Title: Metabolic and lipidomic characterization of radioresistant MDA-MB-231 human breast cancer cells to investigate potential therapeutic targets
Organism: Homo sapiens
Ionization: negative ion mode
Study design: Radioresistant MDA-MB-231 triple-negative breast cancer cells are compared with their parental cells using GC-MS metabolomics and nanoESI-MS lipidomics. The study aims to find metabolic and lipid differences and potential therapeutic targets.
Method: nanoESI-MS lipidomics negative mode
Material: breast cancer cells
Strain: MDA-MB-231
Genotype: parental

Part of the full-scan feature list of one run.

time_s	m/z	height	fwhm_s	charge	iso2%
92	576.4	2.5e3	2	-	-
92	578.4	3.8e3	1	-	-
92	1040.7	2.9e3	4	-	-
92	581.5	2.7e3	1	-	-
92	838.5	2.4e3	7	-	-
92	792.6	2.4e3	7	-	-
92	1038.6	2.4e3	14	-	-
92	1063.7	2.3e3	7	-	-
92	1058.3	2.3e3	8	-	-
92	538.2	6.1e3	3	-	-
92	616.0	5.0e3	7	-	-
92	784.1	3.9e3	17	-	-
92	833.8	3.0e3	6	-	-
92	549.3	2.8e3	1	-	-
92	600.4	2.5e3	10	-	-
92	606.9	4.8e3	8	-	-
92	808.5	4.7e3	17	-	-
92	633.2	3.9e3	6	-	-
92	757.8	3.5e3	9	-	-
92	630.8	2.8e3	11	-	-
92	777.6	2.4e3	6	-	-
92	484.2	2.3e3	13	-	-
92	631.7	2.3e3	5	-	-
92	886.7	5.3e3	3	-	-
92	836.6	4.0e3	4	-	-
92	783.6	2.7e3	9	-	-
92	1036.6	2.2e3	4	-	-
93	508.5	3.7e3	3	-	-
93	507.2	2.9e3	8	-	-
93	631.3	2.7e3	9	-	-
93	883.6	2.6e3	8	-	-
93	649.0	2.2e3	6	-	-
93	582.5	5.6e3	2	-	-
93	551.1	3.4e3	11	-	-
93	806.7	3.2e3	11	-	-
93	633.4	3.0e3	2	-	-
93	1068.7	2.7e3	10	1	-
93	804.6	2.5e3	6	-	-
93	624.1	2.3e3	13	-	-
93	1062.8	2.3e3	3	-	-
93	762.5	3.2e3	7	-	-
93	1038.6	3.1e3	3	-	-
93	507.1	2.9e3	12	-	-
93	567.7	2.8e3	2	-	-
93	630.2	2.7e3	10	-	-
93	750.6	2.7e3	7	-	-
93	883.6	2.6e3	4	1	-
93	569.1	2.5e3	12	-	-
93	863.6	6.1e3	6	-	-
93	580.9	3.2e3	5	-	-
93	758.9	2.9e3	8	-	-
93	887.7	6.2e3	2	-	-
93	578.1	5.2e3	10	-	-
93	790.7	3.3e3	3	-	-
93	590.3	3.3e3	3	-	-
93	589.5	3.3e3	6	-	-
93	591.2	3.2e3	9	-	-
93	862.6	2.9e3	8	-	-
93	569.2	2.8e3	11	-	-
93	611.5	5.4e3	3	-	-
93	818.4	4.8e3	4	-	-
93	1064.2	2.6e3	3	-	-
93	832.9	2.5e3	4	-	-
93	630.3	2.8e3	12	-	-
93	886.6	5.0e3	4	-	-
93	592.1	5.0e3	5	-	-
93	567.2	4.7e3	7	-	-
93	558.1	4.1e3	8	-	-
93	809.7	3.2e3	8	-	-
93	613.4	3.1e3	1	-	-
94	558.4	4.7e3	4	-	-
94	758.5	4.1e3	7	-	-
94	588.6	3.7e3	3	-	-
94	580.3	3.3e3	1	-	-
94	719.6	3.1e3	6	-	-
94	633.3	2.8e3	9	-	-
94	807.0	2.7e3	2	-	-
94	626.3	2.4e3	4	-	-
94	783.3	2.4e3	6	-	-
94	508.9	5.6e3	4	-	-
94	761.4	5.3e3	13	-	-
94	612.7	5.3e3	9	-	-
94	606.9	4.6e3	11	-	-
94	592.4	3.9e3	3	-	-
94	832.6	3.1e3	1	-	-
94	511.9	2.2e3	5	-	-
94	807.8	5.2e3	19	-	-
94	785.3	4.5e3	1	-	-
94	550.2	3.5e3	6	-	-
94	889.6	3.4e3	7	1	-
94	1066.2	2.7e3	3	-	-
94	1041.4	2.6e3	14	-	-
94	620.9	2.5e3	7	-	-
94	1038.4	2.4e3	10	-	-
94	888.2	2.3e3	3	-	-
94	1037.5	2.3e3	8	-	-
94	616.0	5.1e3	4	-	-
94	577.2	2.7e3	17	-	-
94	619.0	2.5e3	3	1	-
94	777.4	2.4e3	2	-	-
94	747.7	5.9e3	2	-	-
94	834.5	3.9e3	15	1	-
94	1065.5	3.5e3	4	-	-
94	551.3	3.1e3	1	-	-
94	580.6	2.6e3	2	-	-
94	532.9	2.5e3	4	-	-
94	1064.6	2.4e3	15	-	-
94	818.8	2.3e3	1	-	-
94	759.6	6.2e3	7	-	-
94	609.3	6.1e3	3	-	-
94	836.6	4.0e3	5	-	-
94	580.3	3.9e3	3	-	-
94	718.7	3.1e3	1	-	-
94	622.2	2.2e3	9	-	-
94	612.5	4.7e3	11	-	-
94	861.6	3.9e3	4	-	-
94	593.3	3.7e3	7	-	-
94	599.8	2.5e3	1	-	-
94	804.6	2.5e3	3	-	-
94	623.6	2.3e3	4	-	-
94	511.1	6.1e3	6	-	-
94	618.2	4.2e3	4	-	-
94	1064.7	2.8e3	10	-	-
94	791.3	2.4e3	8	-	-
94	1012.6	2.3e3	4	-	-
95	610.9	5.9e3	6	-	-
95	789.5	5.2e3	4	-	-
95	635.1	2.8e3	5	-	-
95	820.5	2.2e3	3	-	-
95	589.0	4.4e3	14	-	-
95	749.4	2.7e3	2	-	-
95	838.4	2.4e3	6	-	-
95	844.5	2.3e3	5	-	-
95	595.1	5.6e3	8	-	-
95	508.4	3.1e3	5	-	-
95	632.4	2.8e3	11	-	-
95	592.8	2.7e3	3	-	-
95	1066.8	3.5e3	5	-	-
95	784.1	3.2e3	2	-	-
95	1041.2	3.1e3	4	-	-
95	608.0	5.7e3	5	-	-
95	534.3	4.7e3	3	-	-
95	835.9	3.5e3	2	-	-
95	805.3	3.0e3	6	-	-
95	865.5	2.3e3	4	1	-
95	792.5	2.3e3	1	1	-
95	1068.7	2.2e3	6	1	-
95	608.3	5.8e3	6	-	-
95	808.8	4.5e3	19	-	-
95	806.9	3.3e3	4	-	-
95	600.1	2.9e3	3	1	-
95	857.6	2.6e3	3	-	-
95	634.2	2.3e3	12	-	-
95	816.2	2.2e3	7	-	-
95	588.1	5.0e3	11	-	-
95	790.6	3.9e3	2	-	-
95	819.5	3.0e3	9	-	-
95	1067.2	2.6e3	6	-	-
96	775.6	3.6e3	4	-	-
96	833.6	3.4e3	8	-	-
96	640.4	2.7e3	3	-	-
96	1038.3	2.6e3	5	-	-
96	716.5	2.3e3	7	-	-
96	538.7	4.5e3	3	-	-
96	510.3	3.9e3	8	-	-
96	551.2	3.5e3	9	-	-
96	599.9	2.4e3	2	-	-
96	766.6	2.3e3	5	-	-
96	614.0	3.7e3	10	-	-
96	818.5	3.5e3	6	-	-
96	550.1	3.5e3	6	-	-
96	790.0	3.4e3	1	-	-
96	833.4	3.2e3	6	-	-
96	1062.5	2.6e3	7	-	-
96	816.4	2.3e3	7	-	-
96	718.6	4.8e3	7	-	-
96	576.1	3.5e3	16	-	-
96	590.5	3.5e3	3	-	-
96	774.5	2.6e3	6	-	-
96	745.6	2.3e3	5	-	-
96	548.9	2.3e3	2	-	-
96	616.0	5.5e3	6	-	-
96	835.6	5.4e3	7	-	-
96	568.4	4.9e3	2	-	-
96	1014.5	2.7e3	4	-	-
96	773.6	2.3e3	5	-	-
96	582.3	4.9e3	7	-	-
96	746.7	3.0e3	3	-	-
96	618.2	2.9e3	5	-	-
96	722.6	2.4e3	12	-	-
96	1037.6	2.3e3	8	-	-
96	811.0	2.3e3	4	-	-
96	635.1	2.3e3	3	-	-
96	559.4	6.0e3	3	-	-
96	758.1	5.0e3	6	1	-
96	758.6	4.0e3	2	-	-
96	859.6	2.4e3	8	-	-
96	831.1	2.3e3	2	-	-
96	789.4	5.7e3	4	-	-
96	590.1	4.5e3	13	-	-
96	577.3	2.8e3	12	-	-
96	1014.5	2.5e3	6	-	-
96	888.9	2.5e3	1	-	-
96	509.8	2.4e3	2	-	-
96	624.1	2.4e3	11	-	-
97	1040.5	3.0e3	11	-	-
97	749.6	2.4e3	6	-	-
97	804.5	2.3e3	3	-	-
97	744.6	2.3e3	5	-	-
97	886.7	5.8e3	4	-	-
97	761.1	5.6e3	5	-	-
97	577.1	3.0e3	5	-	-
97	757.5	2.6e3	1	-	-
97	617.8	2.3e3	6	-	-
97	634.6	2.2e3	5	-	-
97	611.4	5.5e3	4	-	-
97	534.5	4.7e3	2	-	-
97	805.5	3.7e3	5	-	-
97	812.0	2.3e3	5	-	-
97	807.5	5.0e3	5	-	-
97	588.9	4.3e3	10	-	-
97	888.6	4.1e3	6	-	-
97	719.6	2.7e3	8	-	-
97	506.8	2.5e3	2	-	-
97	844.5	2.5e3	9	1	-
97	790.4	4.6e3	3	-	-
97	580.4	3.4e3	2	-	-
97	533.1	2.9e3	12	-	-
97	549.3	2.4e3	1	-	-
97	775.6	3.3e3	3	-	-
97	1038.6	2.6e3	6	-	-
97	598.2	2.5e3	14	-	-
97	1066.0	2.4e3	2	-	-
97	560.2	5.0e3	13	-	-
97	539.5	4.4e3	1	-	-
97	812.4	3.0e3	6	-	-
97	784.6	2.8e3	3	-	-
97	512.1	2.5e3	8	-	-
97	641.1	2.3e3	11	-	-
97	568.1	5.5e3	6	-	-
97	595.2	5.1e3	10	-	-
97	583.7	5.0e3	5	-	-
97	540.2	4.6e3	5	-	-
97	883.6	3.2e3	4	-	-
97	810.2	3.2e3	16	1	-
97	837.4	2.6e3	1	-	-
97	1088.7	2.4e3	18	1	-
97	791.6	2.2e3	2	-	-
98	565.7	6.0e3	1	-	-
98	578.1	4.6e3	7	-	-
98	818.4	3.4e3	5	-	-
98	576.3	2.9e3	3	-	-
98	532.9	2.5e3	1	-	-
98	832.3	2.4e3	1	-	-
98	618.5	2.3e3	3	-	-
98	1041.5	2.2e3	11	-	-
98	886.6	4.9e3	2	-	-
98	864.6	3.3e3	6	1	-
98	640.2	2.9e3	15	-	-
98	600.4	2.4e3	3	-	-
98	634.8	2.2e3	2	-	-
98	596.3	5.7e3	5	-	-
98	785.1	4.5e3	4	-	-
98	533.2	3.6e3	8	-	-
98	552.3	3.3e3	4	-	-
98	581.0	3.0e3	4	-	-
98	777.6	2.8e3	2	-	-
98	539.9	2.6e3	2	-	-
98	834.0	2.4e3	5	-	-
98	626.3	2.3e3	4	-	-
98	813.6	2.2e3	2	-	-
98	560.5	5.6e3	3	-	-
98	616.0	5.6e3	7	-	-
98	557.0	4.6e3	10	-	-
98	581.2	3.1e3	1	-	-
98	508.5	2.8e3	5	-	-
98	590.7	2.7e3	5	-	-
98	1038.5	2.6e3	12	1	-
98	750.6	2.5e3	4	1	-
98	552.1	3.2e3	8	-	-
98	722.6	2.9e3	9	-	-
98	774.6	2.7e3	5	-	-
98	611.0	6.2e3	2	-	-
98	551.1	4.4e3	9	-	-
98	600.1	3.1e3	8	-	-
98	762.3	2.9e3	8	-	-
98	640.0	2.9e3	4	-	-
98	883.7	2.8e3	2	-	-
98	812.5	2.4e3	4	-	-
98	808.5	4.2e3	5	-	-
98	862.6	3.3e3	7	-	-
98	757.6	2.7e3	3	-	-
98	614.5	2.4e3	2	-	-
98	609.9	5.1e3	1	-	-
98	889.7	2.9e3	4	-	-
98	642.1	2.3e3	13	-	-
98	1036.8	2.2e3	4	-	-
99	538.6	4.3e3	1	-	-
99	718.6	4.0e3	3	-	-
99	836.6	3.9e3	6	1	-
99	818.7	3.5e3	2	-	-
99	591.2	3.3e3	8	-	-
99	621.1	2.6e3	10	-	-
99	1068.2	2.2e3	5	-	-
99	758.1	3.8e3	10	-	-
99	597.2	3.1e3	2	-	-
99	510.5	3.0e3	1	-	-
99	750.5	2.8e3	4	-	-
99	579.3	2.5e3	3	-	-
99	608.2	5.6e3	6	-	-
99	789.3	5.3e3	11	-	-
99	810.5	3.5e3	12	-	-
99	835.2	2.9e3	1	-	-
99	510.0	2.8e3	2	-	-
99	598.1	2.5e3	3	-	-
99	1013.6	2.3e3	5	-	-
99	568.4	4.6e3	1	-	-
99	550.1	4.0e3	5	-	-
99	591.9	3.6e3	7	-	-
99	617.9	3.0e3	5	-	-
99	832.9	2.3e3	6	-	-
99	863.6	5.9e3	7	-	-
99	567.1	4.4e3	8	-	-
99	640.2	3.0e3	2	-	-
99	581.8	3.0e3	8	-	-
99	618.2	2.6e3	4	-	-
99	911.5	2.5e3	6	-	-
99	523.2	2.4e3	8	1	-
99	819.5	4.3e3	4	-	-
99	566.9	3.6e3	2	-	-
99	1068.5	2.7e3	8	1	-
99	634.1	2.5e3	13	-	-
99	612.1	5.3e3	8	-	-
99	560.3	4.1e3	1	-	-
99	747.2	3.4e3	1	-	-
99	630.8	2.8e3	19	-	-
99	1069.8	2.3e3	3	-	-
99	861.8	4.1e3	1	1	-
99	506.9	3.2e3	7	-	-
99	806.7	2.8e3	2	-	-
99	776.3	2.3e3	2	-	-
99	860.6	2.2e3	2	-	-
100	886.6	5.5e3	5	-	-
100	888.6	4.1e3	5	-	-
100	789.9	3.8e3	2	-	-
100	614.1	3.4e3	11	-	-
100	632.1	2.4e3	1	-	-
100	809.1	3.8e3	7	-	-
100	576.2	3.0e3	5	-	-
100	634.9	2.4e3	4	-	-
100	1012.5	2.3e3	14	-	-
100	538.4	5.7e3	11	-	-
100	578.2	4.8e3	3	1	-
100	748.8	4.3e3	2	1	-
100	550.8	2.2e3	2	-	-
100	596.2	5.7e3	4	-	-
100	540.1	3.5e3	6	-	-
100	758.5	3.2e3	2	-	-
100	1014.4	2.3e3	9	1	-
100	553.1	2.2e3	7	-	-
100	811.5	2.2e3	10	-	-
100	568.2	5.5e3	4	-	-
100	864.7	4.1e3	4	-	-
100	773.6	2.8e3	4	-	-
100	1065.3	2.4e3	1	-	-
100	1039.1	2.2e3	9	-	-
100	592.2	4.4e3	10	-	-
100	598.7	2.5e3	9	-	-
100	539.3	5.1e3	2	-	-
100	557.1	4.2e3	11	-	-
100	580.4	3.8e3	5	-	-
100	606.2	2.9e3	6	-	-
100	615.0	2.7e3	5	-	-
100	791.4	2.5e3	10	-	-
100	575.6	2.3e3	3	-	-
100	744.6	2.3e3	7	-	-
100	598.9	2.2e3	3	-	-
100	615.5	2.2e3	2	-	-
101	807.8	5.4e3	9	1	-
101	558.0	3.4e3	4	-	-
101	719.6	3.4e3	4	1	-
101	512.2	3.2e3	4	-	-
101	549.0	2.6e3	2	-	-
101	1089.0	2.5e3	2	1	-
101	766.6	2.3e3	6	-	-
101	748.6	5.2e3	6	1	-
101	836.5	4.3e3	7	1	-
101	775.6	3.3e3	6	1	-
101	624.4	2.6e3	6	-	-
101	1041.2	2.5e3	4	1	-
101	844.6	2.4e3	4	-	-
101	858.6	2.2e3	3	-	-
101	861.6	5.8e3	4	-	-
101	595.1	5.3e3	11	-	-
101	758.2	4.3e3	5	-	-
101	534.1	3.5e3	10	-	-
101	762.2	3.0e3	7	-	-
101	599.5	2.4e3	6	-	-
101	911.7	2.4e3	6	-	-
101	883.6	2.4e3	4	-	-
